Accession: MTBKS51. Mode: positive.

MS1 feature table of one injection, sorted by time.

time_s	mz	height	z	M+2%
948	636.608	1.0e2	1	-
948	505.436	9.0e1	-	-
948	605.557	9.0e1	-	-
948	449.371	7.9e1	-	-
948	513.408	7.7e1	-	-
948	654.572	6.9e1	-	-
948	422.360	6.5e1	-	-
948	663.628	5.5e1	-	-
948	419.321	5.3e1	-	-
948	747.532	5.2e1	-	-
948	354.193	3.3e1	-	-
949	622.607	1.3e2	1	-
949	937.564	1.2e2	1	-
949	632.586	1.2e2	-	-
949	571.457	1.0e2	-	-
949	702.504	9.3e1	-	-
949	397.211	9.3e1	-	-
949	451.384	8.2e1	-	-
949	427.355	6.3e1	-	-
949	513.501	5.6e1	-	-
949	471.351	5.4e1	-	-
949	351.263	4.4e1	-	-
949	434.355	4.0e1	-	-
949	598.615	3.9e1	-	-
949	704.665	3.9e1	-	-
949	431.317	3.7e1	-	-
949	482.390	1.0e2	-	-
949	561.502	1.0e2	-	-
949	379.297	9.2e1	-	-
949	421.339	6.2e1	-	-
949	433.340	6.2e1	-	-
949	396.216	4.9e1	-	-
949	384.346	4.4e1	-	-
949	354.287	4.3e1	-	-
949	556.580	4.2e1	-	-
949	407.926	3.9e1	-	-
950	577.529	1.1e2	-	-
950	533.459	1.1e2	-	-
950	575.510	1.1e2	-	-
950	642.545	1.1e2	-	-
950	512.399	1.1e2	-	-
950	464.398	9.0e1	-	-
950	678.654	7.5e1	-	-
950	483.460	6.8e1	-	-
950	394.339	5.7e1	-	-
950	686.510	5.3e1	-	-
950	596.486	5.1e1	-	-
950	583.576	4.3e1	-	-
950	711.609	3.5e1	-	-
950	536.153	3.1e1	-	-
950	454.366	1.3e2	-	-
950	937.552	1.3e2	-	-
950	529.414	1.1e2	-	-
950	466.421	1.1e2	-	-
950	662.639	8.5e1	-	-
950	447.352	8.0e1	-	-
950	461.363	7.3e1	-	-
950	453.399	7.2e1	-	-
950	397.336	6.4e1	-	-
950	459.346	6.3e1	-	-
950	672.622	6.0e1	-	-
950	582.475	5.3e1	-	-
950	694.589	4.6e1	-	-
950	102.088	4.3e1	-	-
950	245.881	4.1e1	-	-
951	648.618	1.1e2	1	-
951	593.557	9.6e1	-	-
951	676.647	7.8e1	-	-
951	501.397	6.6e1	-	-
951	668.605	5.4e1	-	-
951	460.359	5.2e1	-	-
951	406.334	3.5e1	-	-
951	195.125	3.2e1	-	-
951	410.346	1.2e2	-	-
951	589.520	1.1e2	-	-
951	497.467	9.8e1	-	-
951	616.446	9.1e1	-	-
951	465.401	9.1e1	-	-
951	391.285	8.7e1	-	-
951	674.632	8.0e1	-	-
951	540.425	7.4e1	-	-
951	541.536	7.2e1	-	-
951	273.165	5.3e1	-	-
951	679.664	4.2e1	-	-
951	704.499	3.9e1	-	-
951	286.907	3.9e1	-	-
952	563.521	1.3e2	-	-
952	452.394	1.1e2	-	-
952	646.599	1.1e2	1	-
952	423.343	9.8e1	-	-
952	284.911	8.5e1	-	-
952	554.431	7.1e1	-	-
952	461.371	6.5e1	-	-
952	652.658	5.6e1	-	-
952	528.543	4.2e1	-	-
952	492.442	1.2e2	-	-
952	558.479	1.1e2	-	-
952	525.496	1.1e2	-	-
952	527.422	8.9e1	-	-
952	585.473	8.5e1	-	-
952	380.319	8.0e1	-	-
952	363.265	7.1e1	-	-
952	635.607	6.2e1	-	-
952	425.363	6.1e1	-	-
952	448.379	5.6e1	-	-
952	500.402	5.0e1	-	-
952	145.955	4.6e1	-	-
952	412.370	4.4e1	-	-
953	535.480	1.3e2	-	-
953	498.489	1.1e2	-	-
953	698.597	7.9e1	-	-
953	486.381	6.0e1	-	-
953	408.350	5.7e1	-	-
953	685.577	5.5e1	-	-
953	365.281	5.2e1	-	-
953	639.523	4.6e1	-	-
953	696.623	4.1e1	-	-
953	478.426	1.0e2	-	-
953	581.557	9.2e1	-	-
953	545.463	8.0e1	-	-
953	595.579	7.7e1	-	-
953	600.446	6.9e1	-	-
953	658.606	6.5e1	-	-
953	663.639	5.1e1	-	-
953	407.327	5.1e1	-	-
953	790.579	4.9e1	-	-
953	282.279	4.5e1	-	-
953	675.637	4.0e1	-	-
953	584.600	3.7e1	-	-
953	730.692	3.5e1	-	-
953	788.571	3.2e1	-	-
954	650.631	1.1e2	-	-
954	584.480	1.0e2	-	-
954	593.565	1.0e2	-	-
954	436.370	7.9e1	-	-
954	443.325	7.5e1	-	-
954	621.593	7.2e1	-	-
954	439.380	5.9e1	-	-
954	426.388	5.3e1	-	-
954	651.616	5.0e1	-	-
954	673.623	4.7e1	-	-
954	665.649	4.5e1	-	-
954	480.432	1.3e2	-	-
954	539.520	1.1e2	-	-
954	516.437	8.0e1	-	-
954	461.364	6.4e1	-	-
954	146.984	6.4e1	-	-
954	460.357	5.3e1	-	-
954	355.283	4.6e1	-	-
954	409.352	4.4e1	-	-
954	675.499	4.1e1	-	-
955	603.526	9.9e1	-	-
955	1118.370	3.5e1	-	-
955	525.506	1.0e2	-	-
955	493.437	9.6e1	-	-
955	450.384	7.7e1	-	-
955	626.533	7.5e1	-	-
955	649.611	6.8e1	-	-
955	399.308	5.7e1	-	-
955	700.639	4.5e1	-	-
955	609.494	4.5e1	-	-
955	145.959	3.8e1	-	-
955	472.474	3.3e1	-	-
956	547.481	9.7e1	-	-
956	517.433	8.5e1	-	-
956	141.987	7.4e1	-	-
956	641.538	6.9e1	-	-
956	690.660	6.1e1	-	-
956	149.025	5.5e1	-	-
956	368.305	5.1e1	-	-
956	383.323	4.2e1	-	-
956	349.283	4.1e1	-	-
956	751.495	3.8e1	-	-
956	195.121	3.3e1	-	-
956	636.616	1.2e2	-	-
956	533.456	9.2e1	-	-
956	623.597	7.1e1	-	-
956	553.389	6.3e1	-	-
956	661.617	6.2e1	-	-
956	469.350	5.9e1	-	-
956	377.301	5.7e1	-	-
956	353.285	5.1e1	-	-
956	483.377	5.1e1	-	-
956	499.486	5.0e1	-	-
956	625.635	3.4e1	-	-
957	563.514	1.3e2	-	-
957	459.338	8.3e1	-	-
957	488.395	6.0e1	-	-
957	744.570	5.6e1	-	-
957	457.339	4.8e1	-	-
957	365.284	4.6e1	-	-
957	718.666	3.9e1	-	-
957	526.525	1.2e2	-	-
957	616.562	1.2e2	-	-
957	443.325	8.4e1	-	-
957	664.646	7.6e1	-	-
957	629.529	7.3e1	-	-
957	515.413	7.1e1	-	-
957	394.333	5.3e1	-	-
957	583.582	4.8e1	-	-
957	514.414	4.8e1	-	-
957	336.291	3.7e1	-	-
958	598.513	9.4e1	-	-
958	603.538	8.7e1	-	-
958	489.398	8.0e1	-	-
958	640.548	7.2e1	-	-
958	396.330	1.1e2	-	-
958	415.295	7.2e1	-	-
958	484.481	6.1e1	-	-
958	474.373	5.7e1	-	-
958	610.497	5.5e1	-	-
958	679.682	3.7e1	-	-
958	760.560	3.7e1	-	-
959	549.491	1.3e2	-	-
959	544.459	1.1e2	-	-
959	643.541	7.0e1	-	-
959	688.647	6.5e1	-	-
959	456.439	5.0e1	-	-
959	747.536	4.5e1	-	-
959	441.352	9.6e1	-	-
959	555.549	8.4e1	-	-
959	664.639	8.2e1	-	-
959	473.350	7.5e1	-	-
959	397.329	5.5e1	-	-
959	474.389	5.0e1	-	-
959	419.322	4.1e1	-	-
959	402.283	3.7e1	-	-
959	113.016	3.5e1	-	-
959	494.799	3.4e1	-	-
960	634.598	1.2e2	1	-
960	518.449	1.2e2	-	-
960	593.553	1.2e2	-	-
960	561.494	1.1e2	-	-
960	509.462	1.0e2	-	-
960	423.349	9.9e1	-	-
960	660.616	9.8e1	-	-
960	662.630	9.2e1	1	-
960	678.644	8.2e1	-	-
960	541.426	7.4e1	-	-
960	433.343	7.2e1	-	-
960	654.573	6.9e1	-	-
960	622.265	6.6e1	-	-
960	619.425	5.4e1	-	-
960	704.515	4.4e1	-	-
960	393.311	4.2e1	-	-
960	677.654	4.2e1	-	-
960	680.686	3.8e1	-	-
960	623.273	1.3e2	-	-
960	487.367	9.6e1	-	-
960	613.500	9.5e1	-	-
960	478.420	9.0e1	-	-
960	589.527	9.0e1	-	-
960	141.984	6.9e1	-	-
960	223.988	6.7e1	-	-
960	703.527	6.7e1	-	-
960	533.354	6.7e1	-	-
960	217.105	5.6e1	-	-
960	462.389	5.3e1	-	-
960	624.268	4.3e1	-	-
960	428.400	4.2e1	-	-
960	610.177	4.0e1	-	-
960	365.289	3.9e1	-	-
960	375.261	3.5e1	-	-
960	687.639	3.3e1	-	-
961	546.479	1.3e2	-	-
961	636.614	1.2e2	-	-
961	521.464	1.2e2	-	-
961	553.530	1.2e2	-	-
961	650.624	1.1e2	-	-
961	642.532	1.1e2	-	-
961	517.424	9.3e1	-	-
961	533.466	7.8e1	-	-
961	599.503	7.4e1	-	-
961	716.523	5.7e1	-	-
961	471.359	5.7e1	-	-
961	409.342	5.5e1	-	-
961	352.301	5.4e1	-	-
961	790.566	4.9e1	-	-
961	444.340	4.8e1	-	-
961	718.697	3.5e1	-	-
961	656.554	1.1e2	-	-
961	519.445	1.0e2	-	-
961	584.474	9.5e1	-	-
961	670.575	9.3e1	-	-
961	443.332	8.9e1	-	-
961	585.490	8.6e1	-	-
961	490.413	8.4e1	-	-
961	674.639	7.8e1	-	-
961	439.380	7.7e1	-	-
961	676.652	7.2e1	-	-
961	702.671	5.7e1	-	-
961	622.486	4.4e1	-	-
961	389.278	3.6e1	-	-
962	492.437	1.2e2	-	-
962	702.520	1.2e2	-	-
962	674.625	9.1e1	1	-
962	616.458	7.4e1	-	-
962	686.636	5.6e1	-	-
962	690.670	5.2e1	-	-
962	728.565	4.3e1	-	-
962	486.493	4.1e1	-	-
962	718.683	4.0e1	-	-
962	634.603	1.3e2	-	-
962	607.577	9.6e1	-	-
962	644.587	9.3e1	1	-
962	635.593	8.9e1	-	-
962	475.388	8.2e1	-	-
962	437.362	7.9e1	-	-
962	470.459	5.7e1	-	-
962	282.275	4.5e1	-	-
962	293.282	4.2e1	-	-
963	563.505	1.2e2	-	-
963	532.464	1.2e2	-	-
963	512.401	1.0e2	-	-
963	610.608	9.0e1	-	-
963	619.565	8.6e1	-	-
963	637.606	7.6e1	-	-
963	664.656	7.1e1	-	-
963	541.431	6.7e1	-	-
963	363.276	6.2e1	-	-
963	681.421	6.1e1	-	-
963	395.330	3.1e1	-	-
963	561.502	9.8e1	-	-
963	513.408	9.4e1	-	-
963	426.383	9.2e1	-	-
963	435.354	8.3e1	-	-
963	470.446	6.7e1	-	-
963	568.446	5.3e1	-	-
963	359.234	3.4e1	-	-
964	509.467	1.1e2	-	-
964	638.638	7.5e1	-	-
964	533.364	5.7e1	-	-
965	537.493	1.3e2	-	-
965	539.515	1.1e2	-	-
965	557.454	1.0e2	-	-
965	493.440	8.3e1	-	-
965	291.246	6.0e1	-	-
965	678.664	5.6e1	-	-
965	355.289	5.3e1	-	-
965	527.521	5.2e1	-	-
965	625.523	5.1e1	-	-
965	367.299	4.9e1	-	-
965	630.450	4.7e1	-	-
965	336.287	4.5e1	-	-
965	408.919	4.3e1	-	-
965	920.690	3.6e1	-	-
965	401.277	1.3e2	-	-
965	616.559	1.3e2	1	-
965	559.463	9.3e1	-	-
965	380.316	8.4e1	-	-
965	448.367	6.1e1	-	-
965	284.906	5.8e1	-	-
965	365.284	5.1e1	-	-
965	528.534	4.8e1	-	-
966	632.578	1.3e2	-	-
966	567.544	1.2e2	-	-
966	646.595	1.1e2	-	-
966	603.528	1.0e2	-	-
966	607.567	1.0e2	-	-
966	575.515	9.9e1	-	-
966	584.487	9.4e1	-	-
966	451.384	8.1e1	-	-
966	439.372	7.6e1	-	-
966	476.400	7.5e1	-	-
966	542.539	6.5e1	-	-
966	489.330	6.4e1	-	-
966	688.643	6.3e1	-	-
966	631.574	6.3e1	-	-
966	609.603	5.8e1	-	-
966	692.664	5.5e1	-	-
966	610.172	4.6e1	-	-
966	322.291	4.5e1	-	-
966	102.093	3.8e1	-	-
966	625.645	3.4e1	-	-
966	463.386	8.1e1	-	-
966	273.165	8.0e1	-	-
966	530.453	8.0e1	-	-
966	644.480	6.7e1	-	-
966	501.398	6.2e1	-	-
967	506.450	1.2e2	-	-
967	558.484	1.1e2	-	-
967	591.550	1.0e2	-	-
967	477.403	9.1e1	-	-
967	516.426	8.0e1	-	-
967	436.369	6.4e1	-	-
967	660.466	5.0e1	-	-
967	751.509	4.3e1	-	-
967	646.605	1.0e2	-	-
967	447.354	8.7e1	-	-
967	511.475	8.6e1	-	-
967	459.340	8.3e1	-	-
967	676.638	7.8e1	1	-
967	616.437	6.9e1	-	-
967	433.341	6.8e1	-	-
967	597.489	6.2e1	-	-
967	596.483	5.4e1	-	-
967	747.550	5.4e1	-	-
967	486.384	5.2e1	-	-
967	714.657	4.7e1	-	-
967	528.526	3.7e1	-	-
